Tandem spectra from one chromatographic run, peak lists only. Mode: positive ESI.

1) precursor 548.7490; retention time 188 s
Dominant [over 70%]: [229.154]
Major [30 to 70%]: [241.081]
Minor [10 to 30%]: [101.070 / 167.080 / 183.149 / 195.076 / 213.087 / 226.082 / 230.158 / 240.098 / 243.109 / 244.093 / 258.109 / 337.113 / 369.140 / 483.184]
Trace [up to 10%]: [129.065 / 159.091 / 181.098 / 355.126 / 448.148 / 466.158]

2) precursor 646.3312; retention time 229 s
Dominant [over 70%]: [340.132]
Major [30 to 70%]: [217.137 / 425.221]
Minor [10 to 30%]: [104.052 / 181.097 / 199.107 / 201.105 / 209.092 / 227.103 / 229.100 / 288.191 / 341.136 / 358.144 / 453.216 / 471.226]
Trace [up to 10%]: [175.108 / 245.132 / 342.130 / 426.224 / 447.223 / 510.237 / 646.329]

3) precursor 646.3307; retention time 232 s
Dominant [over 70%]: [340.132]
Major [30 to 70%]: [183.149 / 211.144 / 217.136 / 343.198 / 425.221]
Minor [10 to 30%]: [104.052 / 155.081 / 181.098 / 199.108 / 209.092 / 227.104 / 229.103 / 245.131 / 284.139 / 288.191 / 341.134 / 358.142 / 447.222 / 453.214 / 471.224 / 644.341]

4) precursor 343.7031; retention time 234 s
Dominant [over 70%]: [169.108 / 214.129]
Major [30 to 70%]: [112.086 / 186.135 / 197.104 / 229.154]
Minor [10 to 30%]: [127.085 / 154.096 / 155.080 / 157.108 / 217.134 / 311.185]
Trace [up to 10%]: [113.069 / 115.085 / 120.080 / 140.081 / 172.109 / 183.150 / 215.132 / 274.156 / 294.154 / 310.200]

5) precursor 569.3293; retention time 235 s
Dominant [over 70%]: [230.113]
Major [30 to 70%]: [226.118]
Minor [10 to 30%]: [169.134 / 213.087 / 231.116 / 339.202 / 468.244]
Trace [up to 10%]: [129.102 / 133.060 / 197.129 / 198.124 / 243.136 / 359.194 / 440.248 / 469.249]

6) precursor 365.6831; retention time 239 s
Dominant [over 70%]: [167.081 / 244.166]
Major [30 to 70%]: [147.112 / 217.133]
Minor [10 to 30%]: [120.080 / 129.101 / 130.085 / 226.155 / 245.128 / 245.167]
Trace [up to 10%]: [104.052 / 122.058 / 168.084 / 195.077 / 215.085 / 218.135]

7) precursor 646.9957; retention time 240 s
Dominant [over 70%]: [428.213]
Major [30 to 70%]: [226.118 / 266.125 / 323.172 / 331.161 / 363.177 / 419.719 / 616.830]
Minor [10 to 30%]: [120.080 / 195.111 / 235.118 / 278.149 / 296.160 / 395.229 / 429.216 / 500.236 / 558.290 / 558.788 / 567.297 / 607.825 / 617.331 / 628.296]

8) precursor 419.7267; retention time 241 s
Dominant [over 70%]: [155.081 / 230.113]
Major [30 to 70%]: [183.149 / 213.086 / 217.133 / 245.128 / 252.134 / 337.223]
Minor [10 to 30%]: [127.086 / 133.060 / 240.171 / 338.227 / 365.217 / 399.202]
Trace [up to 10%]: [120.080 / 156.084 / 184.153 / 218.136 / 231.116 / 246.131 / 302.150 / 371.206]

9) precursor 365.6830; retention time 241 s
Dominant [over 70%]: [167.081 / 244.166]
Major [30 to 70%]: [147.112 / 217.133]
Minor [10 to 30%]: [120.080 / 129.102 / 130.085 / 226.155 / 245.131 / 245.168]
Trace [up to 10%]: [110.069 / 122.059 / 168.085 / 218.135 / 269.162]

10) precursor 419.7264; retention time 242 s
Dominant [over 70%]: [155.081 / 217.134 / 230.113]
Major [30 to 70%]: [183.149 / 213.087 / 245.128 / 252.134 / 337.223]
Minor [10 to 30%]: [120.080 / 127.086 / 156.084 / 231.116 / 240.171 / 365.219 / 399.202]
Trace [up to 10%]: [133.060 / 138.127 / 184.152 / 218.137 / 302.149 / 338.224 / 371.206]

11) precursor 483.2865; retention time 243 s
Dominant [over 70%]: [215.138]
Major [30 to 70%]: [183.149 / 211.144]
Minor [10 to 30%]: [216.141 / 294.180 / 308.197 / 391.235 / 409.243]
Trace [up to 10%]: [86.096 / 126.054 / 155.080 / 169.132 / 195.112 / 212.101 / 212.145 / 217.132 / 230.112 / 244.166 / 284.124 / 312.193 / 365.220 / 426.270]

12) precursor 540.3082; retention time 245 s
Dominant [over 70%]: [200.139 / 215.139]
Minor [10 to 30%]: [155.117 / 183.113 / 183.149 / 211.144 / 216.142 / 308.196 / 391.234 / 409.244 / 537.303]
Trace [up to 10%]: [141.102 / 167.117 / 195.113 / 201.141 / 228.134 / 230.114 / 294.182 / 312.191 / 316.185 / 426.272 / 519.292]

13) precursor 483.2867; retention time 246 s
Dominant [over 70%]: [215.139]
Major [30 to 70%]: [183.148 / 211.143]
Minor [10 to 30%]: [216.141 / 294.180 / 308.198 / 391.233 / 409.245]
Trace [up to 10%]: [86.095 / 126.054 / 126.091 / 167.116 / 195.113 / 197.130 / 212.103 / 212.146 / 230.112 / 244.165 / 312.191 / 365.220 / 410.244 / 426.268]

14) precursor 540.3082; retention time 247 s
Dominant [over 70%]: [215.139]
Major [30 to 70%]: [200.139]
Minor [10 to 30%]: [155.117 / 183.112 / 183.149 / 211.144 / 216.142 / 308.197 / 391.234 / 409.244 / 537.301]
Trace [up to 10%]: [86.095 / 126.054 / 141.102 / 195.113 / 201.141 / 228.134 / 230.113 / 294.181 / 312.192 / 316.186 / 426.270]

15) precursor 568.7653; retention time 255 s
Dominant [over 70%]: [186.123 / 284.124]
Major [30 to 70%]: [201.123 / 312.155 / 397.208]
Minor [10 to 30%]: [127.085 / 141.102 / 155.080 / 169.097 / 183.112 / 187.125 / 214.118 / 229.118 / 256.130 / 266.150 / 285.127 / 330.165 / 369.212 / 468.277 / 496.278]
Trace [up to 10%]: [300.154 / 398.210]

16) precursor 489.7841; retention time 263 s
Dominant [over 70%]: [229.154 / 340.161]
Major [30 to 70%]: [173.128 / 226.119 / 326.206]
Minor [10 to 30%]: [198.121 / 230.157 / 341.165 / 425.251 / 453.245]
Trace [up to 10%]: [110.070 / 115.086 / 201.123 / 226.085 / 227.122 / 243.108 / 295.139 / 312.167 / 323.135 / 327.210 / 437.214 / 454.249]

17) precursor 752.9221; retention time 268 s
Dominant [over 70%]: [215.139]
Major [30 to 70%]: [340.161 / 453.244]
Minor [10 to 30%]: [216.141 / 226.118 / 316.186 / 425.251 / 537.301 / 635.348 / 638.349 / 653.361]
Trace [up to 10%]: [230.113 / 308.196 / 341.164 / 409.243 / 454.247 / 522.267 / 540.276 / 620.337 / 636.342 / 639.351 / 654.362]

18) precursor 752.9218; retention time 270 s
Dominant [over 70%]: [215.138]
Major [30 to 70%]: [340.161 / 453.244]
Minor [10 to 30%]: [216.141 / 226.118 / 316.186 / 425.249 / 635.348 / 638.349 / 653.360]
Trace [up to 10%]: [173.128 / 308.196 / 341.164 / 409.243 / 454.248 / 522.265 / 537.302 / 540.276 / 620.338 / 636.343 / 639.352 / 654.362]

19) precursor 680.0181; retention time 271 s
Dominant [over 70%]: [323.169 / 527.282]
Major [30 to 70%]: [120.080 / 205.118 / 212.140 / 226.119 / 244.130 / 266.123 / 363.178 / 419.719 / 420.220 / 558.291 / 616.831 / 628.292]
Minor [10 to 30%]: [235.117 / 296.158 / 395.227 / 410.201 / 430.227 / 468.242 / 617.329 / 673.338]

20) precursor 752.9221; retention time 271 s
Dominant [over 70%]: [215.139]
Major [30 to 70%]: [340.161 / 453.245]
Minor [10 to 30%]: [216.142 / 226.118 / 316.186 / 425.250 / 537.302 / 635.349 / 638.350 / 653.360 / 654.365]
Trace [up to 10%]: [230.113 / 308.195 / 341.164 / 409.244 / 454.247 / 522.265 / 540.275 / 620.341 / 636.339 / 639.354]

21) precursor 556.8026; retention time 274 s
Dominant [over 70%]: [199.107 / 229.155 / 245.127 / 342.180 / 360.191 / 455.263]
Major [30 to 70%]: [116.071 / 120.079 / 171.149 / 195.112 / 199.143 / 211.143 / 215.137 / 217.083 / 217.133 / 226.157 / 227.105 / 230.113 / 263.138 / 332.144 / 427.266 / 472.293]

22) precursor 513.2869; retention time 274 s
Dominant [over 70%]: [245.115]
Major [30 to 70%]: [342.181 / 455.264]
Minor [10 to 30%]: [120.080 / 171.149 / 195.112 / 217.133 / 246.119 / 358.213 / 427.269 / 456.268 / 472.291]
Trace [up to 10%]: [126.054 / 167.118 / 181.097 / 199.144 / 209.091 / 227.103 / 233.165 / 343.184 / 355.162 / 486.270]

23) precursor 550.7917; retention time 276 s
Dominant [over 70%]: [230.113]
Major [30 to 70%]: [337.223]
Minor [10 to 30%]: [136.075 / 155.081 / 183.149 / 213.087 / 217.133 / 231.116 / 235.144 / 245.128 / 252.134 / 263.139 / 365.218]
Trace [up to 10%]: [133.060 / 240.170 / 338.226 / 366.221 / 399.202]

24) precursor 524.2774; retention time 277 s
Dominant [over 70%]: [245.114]
Major [30 to 70%]: [171.149 / 342.181 / 425.209 / 455.266]
Minor [10 to 30%]: [120.080 / 195.112 / 199.144 / 217.133 / 246.119 / 358.211 / 376.683 / 425.711 / 427.270 / 472.292 / 486.271 / 508.244]
Trace [up to 10%]: [209.090 / 227.103 / 343.185 / 377.185 / 456.270]

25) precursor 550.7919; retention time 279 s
Dominant [over 70%]: [230.113]
Major [30 to 70%]: [337.223]
Minor [10 to 30%]: [136.075 / 155.081 / 183.149 / 213.087 / 217.133 / 231.116 / 235.144 / 245.128 / 252.134 / 365.218 / 399.202]
Trace [up to 10%]: [133.060 / 240.170 / 263.139 / 338.226 / 366.221]

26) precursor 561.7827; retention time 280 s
Dominant [over 70%]: [230.113]
Major [30 to 70%]: [136.075 / 217.133 / 235.144 / 337.223]
Minor [10 to 30%]: [155.081 / 183.149 / 213.086 / 231.116 / 245.129 / 252.133 / 263.139 / 365.217]
Trace [up to 10%]: [133.060 / 137.079 / 218.136 / 236.147 / 240.169 / 338.225 / 366.220 / 399.204 / 430.719]

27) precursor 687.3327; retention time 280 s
Dominant [over 70%]: [229.154]
Minor [10 to 30%]: [167.081 / 212.103 / 217.082 / 230.157 / 440.249 / 534.219]
Trace [up to 10%]: [183.148 / 184.107 / 185.092 / 189.087 / 195.077 / 288.119 / 309.145 / 314.149 / 343.198 / 516.209 / 535.221 / 647.303]

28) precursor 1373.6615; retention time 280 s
Dominant [over 70%]: [1373.659]
Major [30 to 70%]: [440.250 / 934.415]
Minor [10 to 30%]: [229.154 / 441.252 / 821.332 / 916.405 / 935.418]
Trace [up to 10%]: [212.103 / 534.219 / 553.333 / 619.273 / 647.303 / 755.396 / 803.322 / 822.333 / 906.420 / 917.406 / 936.421 / 1086.544 / 1145.514 / 1146.516]

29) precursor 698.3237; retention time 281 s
Dominant [over 70%]: [229.154]
Major [30 to 70%]: [217.082]
Minor [10 to 30%]: [189.087 / 212.102 / 230.158 / 288.118 / 440.248 / 534.220]
Trace [up to 10%]: [167.081 / 171.076 / 183.148 / 185.091 / 211.144 / 309.146 / 441.254 / 462.232 / 535.222 / 554.767 / 647.302]

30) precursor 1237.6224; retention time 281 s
Dominant [over 70%]: [1100.576]
Major [30 to 70%]: [440.249 / 594.324 / 934.417 / 1101.581]
Minor [10 to 30%]: [229.155 / 365.218 / 595.326 / 838.445 / 935.422 / 1102.584]
Trace [up to 10%]: [230.112 / 337.223 / 441.251 / 534.220 / 609.337 / 821.336 / 839.447 / 871.471 / 916.408 / 1103.590 / 1106.553]

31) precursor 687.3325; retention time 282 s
Dominant [over 70%]: [229.154]
Minor [10 to 30%]: [167.081 / 212.103 / 217.081 / 230.157 / 440.250 / 534.219]
Trace [up to 10%]: [183.148 / 184.107 / 185.092 / 189.087 / 195.077 / 288.119 / 309.145 / 314.149 / 343.197 / 516.210 / 535.223 / 647.303]

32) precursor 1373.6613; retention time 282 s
Dominant [over 70%]: [1373.660]
Major [30 to 70%]: [440.250 / 934.417 / 935.419]
Minor [10 to 30%]: [212.103 / 229.155 / 441.253 / 821.330 / 916.406]
Trace [up to 10%]: [534.218 / 553.332 / 619.280 / 647.303 / 718.340 / 755.394 / 822.332 / 906.420 / 917.410 / 936.421 / 1086.550 / 1145.513 / 1146.517]

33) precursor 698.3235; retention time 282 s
Dominant [over 70%]: [229.154]
Major [30 to 70%]: [217.082]
Minor [10 to 30%]: [189.087 / 212.103 / 230.157 / 440.250 / 534.217]
Trace [up to 10%]: [167.081 / 171.075 / 183.148 / 185.092 / 211.143 / 288.118 / 309.145 / 441.253 / 462.230 / 516.206 / 535.222 / 554.766 / 555.269]

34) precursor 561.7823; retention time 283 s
Dominant [over 70%]: [230.113]
Major [30 to 70%]: [136.075 / 217.133 / 235.143 / 337.222]
Minor [10 to 30%]: [155.081 / 183.149 / 213.087 / 231.116 / 245.128 / 252.135 / 263.139 / 365.216]
Trace [up to 10%]: [120.079 / 137.076 / 215.140 / 218.137 / 236.145 / 240.170 / 338.227 / 366.217 / 430.717]

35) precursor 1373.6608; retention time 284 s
Dominant [over 70%]: [934.414 / 1373.661]
Major [30 to 70%]: [440.249]
Minor [10 to 30%]: [212.103 / 229.155 / 441.252 / 534.220 / 553.337 / 821.336 / 916.399 / 935.422]
Trace [up to 10%]: [230.159 / 619.277 / 647.299 / 755.396 / 822.341 / 906.422 / 917.422 / 936.423 / 1086.560 / 1087.543 / 1145.512]

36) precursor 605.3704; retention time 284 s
Dominant [over 70%]: [217.132]
Major [30 to 70%]: [245.127]
Minor [10 to 30%]: [116.070 / 167.080 / 169.133 / 183.148 / 218.136 / 229.152 / 246.131 / 263.136 / 340.132 / 341.135 / 360.190]
Trace [up to 10%]: [185.164 / 211.143 / 226.115 / 230.113 / 257.099 / 332.144 / 337.222 / 363.177 / 476.259]

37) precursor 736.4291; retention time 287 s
Dominant [over 70%]: [213.123]
Minor [10 to 30%]: [214.125 / 217.133]
Trace [up to 10%]: [116.071 / 200.141 / 215.136 / 229.153 / 244.129 / 245.127 / 360.191 / 638.347]

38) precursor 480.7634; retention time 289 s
Dominant [over 70%]: [136.075 / 217.132]
Major [30 to 70%]: [155.080 / 183.148 / 226.119 / 235.144 / 244.129 / 245.129 / 399.204]
Minor [10 to 30%]: [110.070 / 116.068 / 120.080 / 169.136 / 185.165 / 197.129 / 211.145 / 218.136 / 229.150 / 263.141 / 325.187 / 337.223 / 454.264]

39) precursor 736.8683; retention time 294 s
Dominant [over 70%]: [213.124]
Minor [10 to 30%]: [183.148 / 197.127 / 211.144 / 212.103 / 214.126 / 215.139 / 217.082 / 217.134 / 229.153 / 230.114 / 244.131 / 263.139 / 328.223 / 496.310]
Trace [up to 10%]: [116.068 / 120.078 / 245.122 / 337.223 / 383.230 / 534.218 / 638.357]

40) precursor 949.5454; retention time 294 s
Dominant [over 70%]: [213.124]
Minor [10 to 30%]: [214.127 / 653.363]
Trace [up to 10%]: [197.128 / 226.118 / 244.128 / 340.163 / 383.229 / 453.247 / 638.350 / 654.366 / 674.359]

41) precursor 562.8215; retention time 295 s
Dominant [over 70%]: [199.107 / 227.102 / 342.181 / 344.181 / 455.265]
Major [30 to 70%]: [171.149 / 217.133 / 229.118 / 245.128 / 427.269 / 472.291]
Minor [10 to 30%]: [120.080 / 195.113 / 199.144 / 292.165 / 326.171 / 345.185 / 358.212 / 456.268 / 473.294 / 486.270 / 555.329]

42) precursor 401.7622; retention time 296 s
Dominant [over 70%]: [251.149]
Major [30 to 70%]: [110.071 / 223.155 / 229.153 / 364.233]
Minor [10 to 30%]: [166.061 / 178.134 / 183.147 / 234.124 / 252.152 / 261.133 / 279.146 / 376.196]
Trace [up to 10%]: [86.096 / 138.064 / 206.130 / 207.161 / 211.143 / 224.160 / 233.142 / 365.237 / 377.200]

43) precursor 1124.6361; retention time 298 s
Dominant [over 70%]: [926.499 / 1124.636]
Major [30 to 70%]: [583.324 / 781.460 / 927.501]
Minor [10 to 30%]: [455.265 / 584.326 / 782.463 / 928.503]
Trace [up to 10%]: [342.181 / 344.182 / 472.240 / 653.401 / 682.392 / 783.467]

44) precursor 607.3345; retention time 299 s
Dominant [over 70%]: [230.113]
Major [30 to 70%]: [337.225]
Minor [10 to 30%]: [136.074 / 155.081 / 183.150 / 185.164 / 213.088 / 213.160 / 217.134 / 229.153 / 231.117 / 245.128 / 365.218]
Trace [up to 10%]: [133.060 / 211.143 / 252.134 / 261.125 / 338.228 / 399.203 / 407.674 / 484.293 / 594.326]

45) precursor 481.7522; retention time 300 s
Dominant [over 70%]: [120.080 / 227.102]
Major [30 to 70%]: [199.107 / 217.133 / 245.129]
Minor [10 to 30%]: [110.071 / 121.083 / 143.117 / 218.134 / 223.107 / 246.132 / 326.171 / 471.222]
Trace [up to 10%]: [171.112 / 183.113 / 183.151 / 200.110 / 228.105 / 229.154 / 268.164 / 298.175 / 472.223]

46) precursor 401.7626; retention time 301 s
Dominant [over 70%]: [251.150]
Major [30 to 70%]: [166.061 / 229.155 / 234.125 / 364.236]
Minor [10 to 30%]: [110.070 / 178.132 / 183.148 / 221.107 / 223.155 / 249.098 / 252.153 / 261.136 / 279.145 / 376.196]
Trace [up to 10%]: [136.076 / 148.055 / 211.143 / 230.153 / 233.138 / 362.184 / 365.238]

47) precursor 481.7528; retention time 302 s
Dominant [over 70%]: [120.079]
Major [30 to 70%]: [217.134 / 223.107 / 227.102]
Minor [10 to 30%]: [110.071 / 121.083 / 169.093 / 199.107 / 228.104 / 245.129 / 268.164 / 326.173 / 471.221]
Trace [up to 10%]: [136.071 / 171.115 / 183.147 / 211.145 / 226.120 / 229.160 / 246.130 / 298.174 / 374.174]

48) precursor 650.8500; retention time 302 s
Dominant [over 70%]: [230.113]
Major [30 to 70%]: [201.122 / 337.222]
Minor [10 to 30%]: [155.081 / 173.129 / 183.149 / 211.144 / 213.085 / 217.134 / 229.154 / 231.114 / 244.129 / 245.125 / 300.192 / 365.216 / 594.324]
Trace [up to 10%]: [133.062 / 136.075 / 202.129 / 252.133 / 366.220 / 609.343]

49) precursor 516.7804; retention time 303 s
Dominant [over 70%]: [110.070 / 219.079 / 348.204]
Major [30 to 70%]: [116.068 / 171.076 / 183.147 / 211.145 / 251.151 / 279.143 / 392.227 / 461.284]
Minor [10 to 30%]: [120.080 / 217.132 / 220.083 / 223.154 / 227.103 / 229.153 / 233.142 / 245.119 / 247.074 / 261.133 / 433.291]

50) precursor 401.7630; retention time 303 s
Dominant [over 70%]: [251.151]
Major [30 to 70%]: [223.155 / 229.153 / 234.123 / 261.135 / 364.235]
Minor [10 to 30%]: [110.070 / 120.081 / 166.061 / 178.134 / 183.150 / 211.145 / 221.104 / 233.139 / 249.096 / 252.160 / 279.144 / 334.186 / 362.184 / 365.238 / 376.192]
Trace [up to 10%]: [319.211]

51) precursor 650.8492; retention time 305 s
Dominant [over 70%]: [230.115]
Major [30 to 70%]: [183.150 / 201.126 / 215.138 / 229.155 / 337.225]
Minor [10 to 30%]: [136.075 / 155.081 / 173.124 / 211.145 / 212.101 / 213.088 / 217.129 / 230.158 / 244.127 / 245.121 / 252.134 / 300.190 / 325.185 / 360.193 / 365.219 / 583.328]

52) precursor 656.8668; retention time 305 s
Dominant [over 70%]: [230.114]
Major [30 to 70%]: [183.151 / 213.159]
Minor [10 to 30%]: [120.077 / 147.077 / 155.082 / 185.165 / 211.145 / 212.101 / 213.085 / 217.132 / 227.103 / 229.154 / 244.128 / 245.127 / 310.211 / 312.225 / 337.223 / 342.183 / 365.218 / 609.335]
Trace [up to 10%]: [231.117]

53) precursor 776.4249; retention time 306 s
Dominant [over 70%]: [245.113]
Major [30 to 70%]: [583.323]
Minor [10 to 30%]: [197.128 / 230.113 / 246.115 / 296.197 / 331.161 / 342.181 / 455.264 / 584.327 / 707.408 / 725.418]
Trace [up to 10%]: [169.132 / 355.160 / 395.264 / 397.245 / 472.289 / 496.313 / 555.329 / 626.350 / 708.407 / 726.421]

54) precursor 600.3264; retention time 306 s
Dominant [over 70%]: [212.103 / 217.133 / 245.127 / 329.182 / 337.223 / 583.324]
Major [30 to 70%]: [120.081 / 136.074 / 143.117 / 155.082 / 171.112 / 183.149 / 199.107 / 213.087 / 227.103 / 232.130 / 235.144 / 252.134 / 342.180 / 344.179 / 365.218 / 455.264]

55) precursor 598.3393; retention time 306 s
Dominant [over 70%]: [171.113 / 217.133 / 227.104 / 245.128 / 329.183 / 337.222 / 344.181 / 583.321]
Major [30 to 70%]: [136.074 / 143.117 / 183.148 / 195.113 / 199.107 / 212.100 / 213.090 / 235.143 / 263.139 / 312.154 / 342.179 / 365.216 / 455.265 / 472.293]

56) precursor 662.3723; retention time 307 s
Dominant [over 70%]: [245.113]
Minor [10 to 30%]: [246.116 / 298.176 / 342.179 / 397.243 / 455.265 / 496.313 / 583.323]
Trace [up to 10%]: [120.079 / 169.133 / 197.128 / 199.108 / 230.116 / 296.196 / 355.164 / 398.250 / 427.270 / 472.291 / 497.314 / 555.328 / 584.327]

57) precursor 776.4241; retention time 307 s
Dominant [over 70%]: [245.113]
Major [30 to 70%]: [583.323]
Minor [10 to 30%]: [197.128 / 230.113 / 246.117 / 296.197 / 331.161 / 455.263 / 584.326 / 707.409 / 725.420]
Trace [up to 10%]: [169.133 / 298.176 / 342.180 / 355.161 / 395.263 / 397.245 / 427.269 / 472.290 / 608.339 / 626.351 / 726.422]

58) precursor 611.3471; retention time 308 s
Dominant [over 70%]: [245.113]
Minor [10 to 30%]: [169.133 / 197.128 / 246.117 / 296.197 / 342.181 / 395.265 / 455.263 / 583.323]
Trace [up to 10%]: [120.079 / 148.059 / 195.113 / 201.122 / 209.092 / 217.132 / 355.160 / 393.251 / 427.270 / 472.289 / 492.317 / 555.326 / 584.326]

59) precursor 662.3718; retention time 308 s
Dominant [over 70%]: [245.113]
Minor [10 to 30%]: [246.117 / 298.175 / 342.180 / 397.244 / 455.263 / 496.313 / 583.323]
Trace [up to 10%]: [169.133 / 197.129 / 199.107 / 209.093 / 229.156 / 296.196 / 355.163 / 398.245 / 427.270 / 472.294 / 497.317 / 555.326 / 584.324]

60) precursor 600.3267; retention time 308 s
Dominant [over 70%]: [217.132 / 245.122 / 337.223]
Major [30 to 70%]: [136.075 / 155.081 / 212.103 / 229.155 / 235.143 / 263.138 / 329.182 / 342.180 / 344.179 / 365.219 / 583.323]
Minor [10 to 30%]: [171.110 / 183.150 / 197.130 / 199.107 / 211.145 / 213.088 / 232.130 / 455.268]

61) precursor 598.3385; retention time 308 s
Dominant [over 70%]: [212.103 / 217.134 / 245.124 / 329.183 / 337.225 / 344.180]
Major [30 to 70%]: [136.076 / 155.081 / 183.150 / 197.127 / 199.108 / 211.142 / 227.102 / 229.117 / 229.153 / 232.128 / 235.144 / 263.139 / 342.182 / 365.219 / 455.264 / 583.320]

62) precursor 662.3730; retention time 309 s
Dominant [over 70%]: [245.114]
Minor [10 to 30%]: [197.128 / 229.155 / 298.174 / 342.180 / 397.243 / 455.266 / 496.310 / 583.323]
Trace [up to 10%]: [169.133 / 185.165 / 199.106 / 217.134 / 227.103 / 230.114 / 244.129 / 246.122 / 344.183 / 427.267 / 472.290 / 476.263 / 584.328]

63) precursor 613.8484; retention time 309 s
Dominant [over 70%]: [245.114]
Minor [10 to 30%]: [120.080 / 169.132 / 183.149 / 197.127 / 201.124 / 212.103 / 217.135 / 229.153 / 246.116 / 296.196 / 342.183 / 395.265 / 427.271 / 455.264 / 583.323]
Trace [up to 10%]: [171.150 / 173.129 / 227.101 / 472.290 / 492.315 / 584.326]

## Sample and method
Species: Staphylococcus aureus
MS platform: impact
Strain: LAC
Time: 0.5 h
Method: positive polarity, MS2
Medium: CA-MHB
Study: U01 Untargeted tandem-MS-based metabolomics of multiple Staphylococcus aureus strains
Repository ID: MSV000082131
